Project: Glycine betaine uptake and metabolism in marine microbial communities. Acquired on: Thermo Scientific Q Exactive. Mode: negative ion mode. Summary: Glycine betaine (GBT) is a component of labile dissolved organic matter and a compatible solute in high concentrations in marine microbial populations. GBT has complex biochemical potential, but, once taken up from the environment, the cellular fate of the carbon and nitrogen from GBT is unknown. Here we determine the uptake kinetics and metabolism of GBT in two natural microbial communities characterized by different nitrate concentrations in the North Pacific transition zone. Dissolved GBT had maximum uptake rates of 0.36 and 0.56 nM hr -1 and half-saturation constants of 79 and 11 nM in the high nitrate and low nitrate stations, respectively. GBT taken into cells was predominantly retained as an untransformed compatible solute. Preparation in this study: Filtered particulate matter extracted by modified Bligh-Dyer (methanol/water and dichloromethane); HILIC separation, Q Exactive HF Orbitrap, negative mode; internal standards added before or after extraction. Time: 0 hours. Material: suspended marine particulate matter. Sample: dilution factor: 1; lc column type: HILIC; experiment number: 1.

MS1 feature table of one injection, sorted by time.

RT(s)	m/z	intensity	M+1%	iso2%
1250	188.0571	2.2e5	-	-
1250	150.0298	2.0e5	-	-
1250	117.0185	1.8e5	-	-
1250	176.0457	1.5e5	-	-
1250	179.0565	1.4e5	-	-
1250	98.0347	1.4e5	-	-
1250	137.0457	1.3e5	-	-
1250	72.9918	1.2e5	-	-
1250	119.0603	1.1e5	-	-
1250	73.0156	9.8e4	-	-
1250	138.0185	9.7e4	-	-
1250	151.0501	8.7e4	-	-
1251	134.0713	1.7e5	-	-
1251	165.0184	1.4e5	-	-
1251	133.9840	1.4e5	-	-
1251	108.0384	1.3e5	-	-
1251	92.0323	1.0e5	-	-
1252	244.9032	1.4e5	-	-
1253	314.8809	1.1e5	-	-
1254	61.0269	2.7e5	-	-
1254	60.9569	2.1e5	-	-
1255	60.9564	2.9e5	-	-
1255	188.9537	1.9e5	-	-
1255	304.9203	8.0e4	-	-
1255	94.9918	2.2e5	-	-
1255	63.9994	1.2e5	-	-
1255	236.9146	1.1e5	-	-
1256	60.8694	6.4e5	-	-
1258	114.9350	1.3e5	-	-
1258	201.0776	9.8e4	-	-
1263	171.1381	8.2e4	-	-
1263	80.9155	7.6e4	-	-
1265	60.8694	5.2e5	-	-
1265	61.0268	2.7e5	-	-
1266	105.9347	9.9e4	-	-
1266	85.0282	9.2e4	-	-
1267	123.9009	1.1e5	-	-
1268	61.0025	5.9e5	-	-
1268	187.0618	4.1e5	-	-
1268	60.9569	2.3e5	-	-
1268	135.0301	1.9e5	-	-
1268	188.0570	1.4e5	-	-
1268	76.0027	1.4e5	-	-
1268	128.0341	1.0e5	-	-
1268	199.0731	9.0e4	-	-
1269	225.0888	1.7e5	-	-
1269	154.0611	1.5e5	-	-
1269	137.0457	1.5e5	-	-
1269	112.0392	1.3e5	-	-
1269	204.0885	1.1e5	-	-
1270	135.9441	9.5e4	-	-
1271	94.0034	1.8e5	-	-
1271	76.9867	1.8e5	-	-
1271	73.0156	1.1e5	-	-
1271	149.0346	8.5e4	-	-
1271	274.9091	8.4e4	-	-
1272	121.0507	1.0e6	-	-
1272	163.0616	9.8e5	13	-
1272	105.0446	9.2e5	-	-
1272	131.0352	9.0e5	-	-
1272	66.0085	8.9e5	-	-
1272	120.0555	8.0e5	-	-
1272	107.0239	7.6e5	-	-
1272	150.0662	7.5e5	-	-
1272	171.0667	6.9e5	-	-
1272	118.0399	6.9e5	-	-
1272	175.0617	6.5e5	-	-
1272	108.0191	6.3e5	-	-
1272	133.0508	6.3e5	-	-
1272	123.0552	6.1e5	-	-
1272	157.0510	6.0e5	-	-
1272	121.0395	5.9e5	-	-
1272	159.0666	5.6e5	-	-
1272	147.0665	5.4e5	-	-
1272	189.0774	5.3e5	-	-
1272	162.0663	5.2e5	-	-
1272	186.0778	5.1e5	-	-
1272	93.0081	4.5e5	-	-
1272	138.0661	4.2e5	-	-
1272	172.0620	3.9e5	-	-
1272	202.0728	3.8e5	-	-
1272	177.0773	3.7e5	-	-
1272	146.0349	3.4e5	-	-
1272	201.0775	3.3e5	-	-
1272	190.0727	2.9e5	-	-
1272	139.0502	2.6e5	-	-
1272	108.0554	2.6e5	-	-
1272	173.0823	2.5e5	-	-
1272	67.0289	2.3e5	-	-
1272	228.0887	2.1e5	-	-
1272	174.0776	2.1e5	-	-
1272	69.0081	2.0e5	-	-
1272	210.0779	2.0e5	-	-
1272	165.0773	1.8e5	-	-
1272	134.0713	1.8e5	-	-
1272	151.0615	1.7e5	-	-
1272	193.0723	1.7e5	-	-
1272	184.0620	1.7e5	-	-
1272	161.0824	1.7e5	-	-
1272	172.0507	1.5e5	-	-
